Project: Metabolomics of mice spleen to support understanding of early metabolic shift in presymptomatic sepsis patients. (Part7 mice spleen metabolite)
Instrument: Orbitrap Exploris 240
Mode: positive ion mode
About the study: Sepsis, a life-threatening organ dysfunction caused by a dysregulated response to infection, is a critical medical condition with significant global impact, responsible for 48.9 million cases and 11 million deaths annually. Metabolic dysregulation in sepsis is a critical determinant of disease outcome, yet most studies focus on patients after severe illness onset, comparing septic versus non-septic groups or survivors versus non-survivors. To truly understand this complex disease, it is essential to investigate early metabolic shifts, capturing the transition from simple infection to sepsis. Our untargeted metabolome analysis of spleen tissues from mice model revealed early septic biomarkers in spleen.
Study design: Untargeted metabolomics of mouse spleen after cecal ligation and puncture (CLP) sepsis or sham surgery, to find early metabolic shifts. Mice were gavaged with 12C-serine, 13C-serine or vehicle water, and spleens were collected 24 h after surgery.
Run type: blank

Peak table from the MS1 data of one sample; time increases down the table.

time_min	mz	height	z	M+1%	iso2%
11.31	688.420	3.2e5	1	55	-
11.31	280.263	2.2e5	-	-	-
11.31	556.342	1.3e5	-	-	-
11.31	426.324	1.2e5	-	-	-
11.31	535.335	9.9e4	-	-	-
11.31	448.336	9.2e4	-	-	-
11.31	491.309	8.6e4	-	-	-
11.31	75.811	8.0e4	-	-	-
11.31	72.044	7.6e4	-	-	-
11.31	114.066	6.8e4	-	-	-
11.31	190.988	6.7e4	-	-	-
11.31	385.638	5.9e4	-	-	-
11.32	644.395	2.3e5	1	59	-
11.32	315.253	9.7e4	-	-	-
11.32	96.044	6.7e4	-	-	-
11.33	452.358	1.3e5	-	-	-
11.33	834.612	1.0e5	-	-	-
11.33	129.055	9.7e4	-	-	-
11.33	193.122	7.9e4	-	-	-
11.33	75.260	5.4e4	-	-	-
11.34	349.238	1.7e5	-	-	-
11.34	600.368	1.6e5	-	-	-
11.34	331.889	6.5e4	-	-	-
11.36	267.268	8.6e4	-	-	-
11.36	84.044	7.9e4	-	-	-
11.36	478.368	6.5e4	-	-	-
11.36	483.409	6.4e4	-	-	-
11.37	661.312	3.2e5	-	-	-
11.37	790.589	1.5e5	1	39	-
11.37	601.373	1.2e5	-	-	-
11.37	471.796	1.1e5	-	-	-
11.37	404.311	9.5e4	-	-	-
11.37	467.875	8.8e4	-	-	-
11.37	470.812	8.3e4	-	-	-
11.37	532.711	5.9e4	-	-	-
11.37	213.160	5.8e4	-	-	-
11.38	760.463	6.9e4	-	-	-
11.38	119.086	6.5e4	-	-	-
11.39	89.071	8.6e4	-	-	-
11.39	296.899	8.3e4	-	-	-
11.39	551.345	8.2e4	-	-	-
11.39	528.768	7.6e4	-	-	-
11.39	113.096	7.5e4	-	-	-
11.39	323.916	7.3e4	-	-	-
11.39	174.962	6.2e4	-	-	-
11.39	229.143	6.1e4	-	-	-
11.39	257.190	6.1e4	-	-	-
11.40	746.562	3.2e5	1	36	-
11.40	289.274	2.3e5	-	-	-
11.40	479.371	8.3e4	-	-	-
11.40	127.075	7.4e4	-	-	-
11.40	492.364	6.7e4	-	-	-
11.40	326.147	5.8e4	-	-	-
11.41	237.185	7.0e4	-	-	-
11.41	472.780	6.8e4	-	-	-
11.42	243.195	7.0e4	-	-	-
11.42	72.044	7.0e4	-	-	-
11.43	131.070	8.4e4	-	-	-
11.43	225.185	6.1e4	-	-	-
11.43	184.133	5.4e4	-	-	-
11.44	470.351	7.5e4	-	-	-
11.44	361.222	6.2e4	-	-	-
11.44	365.303	6.0e4	-	-	-
11.45	700.264	1.3e5	-	-	-
11.45	496.421	7.7e4	-	-	-
11.45	111.080	7.4e4	-	-	-
11.45	564.359	6.4e4	-	-	-
11.45	565.855	6.0e4	-	-	-
11.45	331.889	5.6e4	-	-	-
11.46	230.183	7.2e4	-	-	-
11.46	143.070	6.8e4	-	-	-
11.46	183.174	6.0e4	-	-	-
11.48	385.638	8.5e4	-	-	-
11.48	139.112	8.4e4	-	-	-
11.48	511.327	6.8e4	-	-	-
11.48	369.428	6.5e4	-	-	-
11.48	244.227	6.2e4	-	-	-
11.48	237.148	5.2e4	-	-	-
11.49	600.698	7.5e4	-	-	-
11.50	337.272	7.1e4	-	-	-
11.50	287.149	7.0e4	-	-	-
11.50	187.133	6.5e4	-	-	-
11.51	144.983	8.6e4	-	-	-
11.51	253.142	7.8e4	-	-	-
11.51	347.125	7.2e4	-	-	-
11.51	96.044	6.6e4	-	-	-
11.51	85.101	5.1e4	-	-	-
11.52	253.180	7.3e4	-	-	-
11.52	139.075	6.7e4	-	-	-
11.52	521.829	6.5e4	-	-	-
11.52	103.075	5.6e4	-	-	-
11.53	549.455	9.7e4	-	-	-
11.53	469.296	9.0e4	-	-	-
11.53	336.326	7.7e4	-	-	-
11.53	518.812	6.7e4	-	-	-
11.53	199.133	5.6e4	-	-	-
11.54	572.464	7.3e4	-	-	-
11.55	477.301	1.1e5	-	-	-
11.55	470.350	8.5e4	-	-	-
11.55	109.065	7.8e4	-	-	-
11.55	614.572	7.8e4	-	-	-
11.55	197.154	7.4e4	-	-	-
11.55	440.869	6.3e4	-	-	-
11.56	123.055	9.5e4	-	-	-
11.57	571.461	3.1e5	-	-	-
11.57	189.112	9.8e4	-	-	-
11.57	747.566	7.6e4	-	-	-
11.57	529.332	7.1e4	-	-	-
11.57	70.073	6.6e4	-	-	-
11.57	190.988	6.2e4	-	-	-
11.58	548.452	2.3e5	-	-	-
11.58	89.964	7.6e4	-	-	-
11.58	129.048	6.9e4	-	-	-
11.58	135.102	6.4e4	-	-	-
11.58	114.066	5.9e4	-	-	-
11.60	587.868	8.8e4	-	-	-
11.60	624.236	8.1e4	-	-	-
11.60	154.123	7.1e4	-	-	-
11.60	595.372	6.9e4	-	-	-
11.60	804.490	6.7e4	-	-	-
11.62	579.362	7.7e4	-	-	-
11.62	448.337	7.5e4	-	-	-
11.62	127.075	6.2e4	-	-	-
11.62	230.183	6.1e4	-	-	-
11.63	86.060	7.1e4	-	-	-
11.64	834.613	9.4e4	-	-	-
11.64	291.195	8.1e4	-	-	-
11.64	325.199	7.8e4	-	-	-
11.65	699.267	3.4e5	-	-	-
11.65	371.363	2.8e5	1	27	-
11.65	426.324	1.3e5	-	-	-
11.65	469.329	9.0e4	-	-	-
11.65	185.154	8.1e4	-	-	-
11.65	507.794	8.0e4	-	-	-
11.65	404.311	7.7e4	-	-	-
11.65	172.170	7.6e4	-	-	-
11.65	347.125	7.3e4	-	-	-
11.65	479.371	5.7e4	-	-	-
11.66	255.232	4.2e5	-	-	-
11.66	272.258	2.2e5	-	-	-
11.66	237.221	1.6e5	-	-	-
11.66	277.214	1.2e5	-	-	-
11.66	269.211	7.9e4	-	-	-
11.66	67.054	7.3e4	-	-	-
11.66	415.211	6.9e4	-	-	-
11.67	377.326	1.3e5	-	-	-
11.67	199.133	8.1e4	-	-	-
11.67	253.142	7.3e4	-	-	-
11.67	361.222	6.5e4	-	-	-
11.67	184.133	5.5e4	-	-	-
11.68	684.297	1.3e5	-	-	-
11.68	339.251	8.8e4	-	-	-
11.68	98.079	8.2e4	-	-	-
11.68	296.899	7.7e4	-	-	-
11.68	395.356	7.4e4	-	-	-
11.69	337.235	7.6e4	-	-	-
11.69	153.127	7.5e4	-	-	-
11.69	197.117	7.4e4	-	-	-
11.69	103.050	6.8e4	-	-	-
11.69	268.227	6.3e4	-	-	-
11.69	556.442	5.9e4	-	-	-
11.71	402.358	1.1e5	-	-	-
11.71	255.158	7.9e4	-	-	-
11.71	237.185	6.5e4	-	-	-
11.72	315.134	7.9e4	-	-	-
11.72	241.180	7.8e4	-	-	-
11.72	187.133	7.3e4	-	-	-
11.73	393.298	2.8e5	-	-	-
11.73	340.358	2.0e5	-	-	-
11.73	444.405	9.1e4	-	-	-
11.73	747.567	7.7e4	-	-	-
11.73	181.987	7.0e4	-	-	-
11.74	135.117	7.2e4	-	-	-
11.74	177.956	5.8e4	-	-	-
11.75	388.342	8.0e4	-	-	-
11.75	139.075	7.4e4	-	-	-
11.75	131.070	7.1e4	-	-	-
11.76	371.101	3.5e5	1	28	-
11.76	270.316	1.3e5	-	-	-
11.76	537.150	1.3e5	-	-	-
11.76	144.066	7.1e4	-	-	-
11.77	631.393	9.7e4	-	-	-
11.77	287.269	5.7e4	-	-	-
11.78	87.084	2.3e5	-	-	-
11.78	659.514	1.9e5	-	-	-
11.78	136.990	8.6e4	-	-	-
11.78	137.096	8.5e4	-	-	-
11.78	244.191	8.0e4	-	-	-
11.78	70.073	7.5e4	-	-	-
11.78	323.916	7.0e4	-	-	-
11.78	152.969	6.7e4	-	-	-
11.78	326.147	5.8e4	-	-	-
11.79	427.378	2.4e5	1	31	-
11.79	311.164	1.0e5	-	-	-
11.79	297.279	9.2e4	-	-	-
11.79	495.224	7.8e4	-	-	-
11.79	215.126	7.5e4	-	-	-
11.79	154.123	6.9e4	-	-	-
11.80	183.174	7.7e4	-	-	-
11.80	143.070	7.1e4	-	-	-
11.81	679.341	1.0e5	-	-	-
11.81	297.242	7.6e4	-	-	-
11.81	624.236	7.5e4	-	-	-
11.81	229.143	6.2e4	-	-	-
11.83	369.384	2.3e5	-	-	-
11.83	113.096	6.3e4	-	-	-
11.84	377.326	1.2e5	-	-	-
11.84	579.362	1.0e5	-	-	-
11.84	415.212	8.4e4	-	-	-
11.84	85.101	7.6e4	-	-	-
11.84	595.371	7.2e4	-	-	-
11.84	225.185	6.4e4	-	-	-
11.85	271.206	1.1e5	-	-	-
11.85	440.869	6.1e4	-	-	-
11.85	309.241	5.5e4	-	-	-
11.86	199.126	9.7e4	-	-	-
11.86	135.102	7.1e4	-	-	-
11.86	168.102	6.6e4	-	-	-
11.86	804.490	5.8e4	-	-	-
11.86	269.174	5.6e4	-	-	-
11.87	449.360	1.0e5	-	-	-
11.87	649.304	8.5e4	-	-	-
11.87	528.768	6.7e4	-	-	-
11.88	730.531	1.1e5	-	-	-
11.88	467.875	7.8e4	-	-	-
11.88	431.777	7.5e4	-	-	-
11.88	369.428	6.4e4	-	-	-
11.88	564.359	5.8e4	-	-	-
11.89	125.032	8.8e4	-	-	-
11.89	380.337	6.7e4	-	-	-
11.90	84.044	8.8e4	-	-	-
11.90	477.301	8.6e4	-	-	-
11.90	86.060	7.2e4	-	-	-
11.91	348.275	1.1e5	-	-	-
11.91	267.195	1.1e5	-	-	-
11.91	99.080	8.8e4	-	-	-
11.91	96.044	8.4e4	-	-	-
11.91	143.070	7.7e4	-	-	-
11.91	230.890	6.7e4	-	-	-
11.92	377.229	2.1e5	-	-	-
11.92	687.510	1.5e5	-	-	-
11.92	269.211	7.3e4	-	-	-
11.92	365.303	6.5e4	-	-	-
11.92	154.123	5.9e4	-	-	-
11.92	502.840	5.8e4	-	-	-
11.93	686.504	1.8e5	-	-	-
11.93	172.170	7.2e4	-	-	-
11.93	272.258	6.1e4	-	-	-
11.95	270.279	1.9e5	-	-	-
11.95	521.773	7.7e4	-	-	-
11.95	472.780	7.3e4	-	-	-
11.96	219.174	1.0e5	-	-	-
11.96	303.253	6.6e4	-	-	-
11.96	600.697	5.7e4	-	-	-
11.97	691.350	2.4e5	-	-	-
11.97	642.479	2.3e5	1	42	-
11.97	200.164	9.2e4	-	-	-
11.97	253.142	6.6e4	-	-	-
11.97	197.117	6.0e4	-	-	-
11.97	397.272	5.5e4	-	-	-
11.98	174.962	6.6e4	-	-	-
11.98	517.779	6.5e4	-	-	-
11.98	267.268	5.8e4	-	-	-
11.99	300.290	4.0e5	1	21	-
11.99	322.272	9.9e4	-	-	-
11.99	183.138	8.0e4	-	-	-
11.99	192.008	5.8e4	-	-	-
11.99	207.159	5.7e4	-	-	-
12.00	434.852	8.8e4	-	-	-
12.00	551.346	8.7e4	-	-	-
12.00	614.572	7.1e4	-	-	-
12.00	361.222	6.9e4	-	-	-
12.00	529.332	6.8e4	-	-	-
12.00	213.185	6.3e4	-	-	-
12.01	394.353	2.6e5	-	-	-
12.01	388.394	2.4e5	-	-	-
12.01	533.280	1.6e5	1	38	-
12.01	420.319	8.9e4	-	-	-
12.01	199.133	7.5e4	-	-	-
12.01	89.964	6.1e4	-	-	-
12.01	144.983	6.1e4	-	-	-
12.01	97.101	5.6e4	-	-	-
12.02	598.453	2.9e5	1	35	-
12.02	291.195	7.7e4	-	-	-
12.02	287.149	7.6e4	-	-	-
12.02	253.180	7.1e4	-	-	-
12.02	365.303	6.9e4	-	-	-
12.02	70.073	6.7e4	-	-	-
12.02	543.842	6.3e4	-	-	-
12.02	359.243	6.2e4	-	-	-
12.02	246.243	5.5e4	-	-	-
12.03	537.463	8.4e4	-	-	-
12.03	467.301	8.1e4	-	-	-
12.03	470.812	7.5e4	-	-	-
12.03	153.127	6.1e4	-	-	-
12.04	415.211	7.7e4	-	-	-
12.04	326.147	6.0e4	-	-	-
12.07	207.174	5.4e4	-	-	-
12.08	380.337	8.0e4	-	-	-
12.08	143.107	6.5e4	-	-	-
12.08	187.096	6.4e4	-	-	-
12.08	106.086	6.3e4	-	-	-
12.09	554.429	2.8e5	1	32	-
12.09	323.916	8.3e4	-	-	-
12.09	249.206	7.9e4	-	-	-
12.09	267.268	6.8e4	-	-	-
12.09	230.890	5.4e4	-	-	-
12.10	746.562	1.1e5	-	-	-
12.10	174.962	7.9e4	-	-	-
12.10	601.374	6.5e4	-	-	-
12.10	150.113	5.2e4	-	-	-
12.11	440.869	7.7e4	-	-	-
12.11	207.159	6.2e4	-	-	-
12.11	237.185	6.2e4	-	-	-
12.11	804.490	6.1e4	-	-	-
12.11	230.183	5.8e4	-	-	-
12.12	388.342	1.3e5	-	-	-
12.12	269.211	6.6e4	-	-	-
12.13	702.536	1.5e5	-	-	-
12.13	246.178	8.2e4	-	-	-
12.13	573.358	7.3e4	-	-	-
12.13	233.175	7.2e4	-	-	-
12.13	86.060	7.2e4	-	-	-
12.13	347.125	7.0e4	-	-	-
12.13	183.174	6.9e4	-	-	-
12.13	587.868	6.3e4	-	-	-
12.14	111.080	9.2e4	-	-	-
12.14	258.214	8.1e4	-	-	-
12.14	528.768	6.1e4	-	-	-
12.14	448.350	6.0e4	-	-	-
12.15	163.075	5.7e4	-	-	-
12.15	202.144	5.4e4	-	-	-
12.16	511.404	7.9e4	-	-	-
12.16	282.204	6.4e4	-	-	-
12.16	288.290	6.4e4	-	-	-
12.16	89.964	6.2e4	-	-	-
12.16	229.143	6.2e4	-	-	-
12.18	152.969	7.3e4	-	-	-
12.18	246.862	6.7e4	-	-	-
12.18	244.227	6.5e4	-	-	-
12.18	380.301	6.4e4	-	-	-
12.18	237.221	6.3e4	-	-	-
12.18	595.372	6.1e4	-	-	-
12.19	730.531	8.6e4	-	-	-
12.19	243.195	7.6e4	-	-	-
12.19	67.054	7.4e4	-	-	-
12.19	177.956	7.0e4	-	-	-
12.19	551.346	6.5e4	-	-	-
12.19	245.051	5.4e4	-	-	-
12.20	510.400	2.7e5	-	-	-
12.20	658.510	1.9e5	1	38	-
12.20	511.328	7.3e4	-	-	-
12.20	513.416	7.3e4	-	-	-
12.21	518.812	7.0e4	-	-	-
12.21	181.987	6.7e4	-	-	-
12.21	99.080	6.1e4	-	-	-
12.21	172.170	5.7e4	-	-	-
12.22	466.374	2.2e5	1	33	-
12.22	344.316	1.8e5	-	-	-
12.22	579.362	9.4e4	-	-	-
12.22	237.185	9.4e4	-	-	-
12.22	538.539	7.0e4	-	-	-
12.22	632.277	6.7e4	-	-	-
12.22	319.284	6.5e4	-	-	-
12.23	614.484	2.2e5	1	39	-
12.23	267.230	8.9e4	-	-	-
12.23	96.044	6.6e4	-	-	-
12.23	337.932	6.1e4	-	-	-
12.24	686.505	1.5e5	-	-	-
12.24	507.794	1.0e5	-	-	-
12.24	521.773	9.2e4	-	-	-
12.24	471.796	9.0e4	-	-	-
12.24	564.359	7.1e4	-	-	-
12.24	195.101	5.7e4	-	-	-
12.25	297.279	1.7e5	-	-	-
12.25	631.393	8.1e4	-	-	-
12.25	253.946	6.5e4	-	-	-
12.25	135.102	6.1e4	-	-	-
12.25	347.125	6.0e4	-	-	-
12.25	330.009	5.4e4	-	-	-
12.26	337.272	1.2e5	-	-	-
12.26	296.899	7.8e4	-	-	-
12.26	183.138	7.7e4	-	-	-
12.26	109.065	7.4e4	-	-	-
12.26	196.126	6.0e4	-	-	-
12.26	397.272	5.8e4	-	-	-
12.27	474.415	1.1e5	-	-	-
12.27	467.301	9.4e4	-	-	-
12.27	85.101	7.7e4	-	-	-
12.27	440.869	7.5e4	-	-	-
12.27	193.970	6.7e4	-	-	-
12.27	213.160	6.6e4	-	-	-
12.27	153.127	6.5e4	-	-	-
12.29	570.458	3.1e5	1	30	-
12.29	297.242	6.9e4	-	-	-
12.29	190.988	6.4e4	-	-	-
12.29	185.154	5.5e4	-	-	-
12.29	431.778	5.2e4	-	-	-
12.30	480.374	1.1e5	-	-	-
12.30	469.329	8.0e4	-	-	-
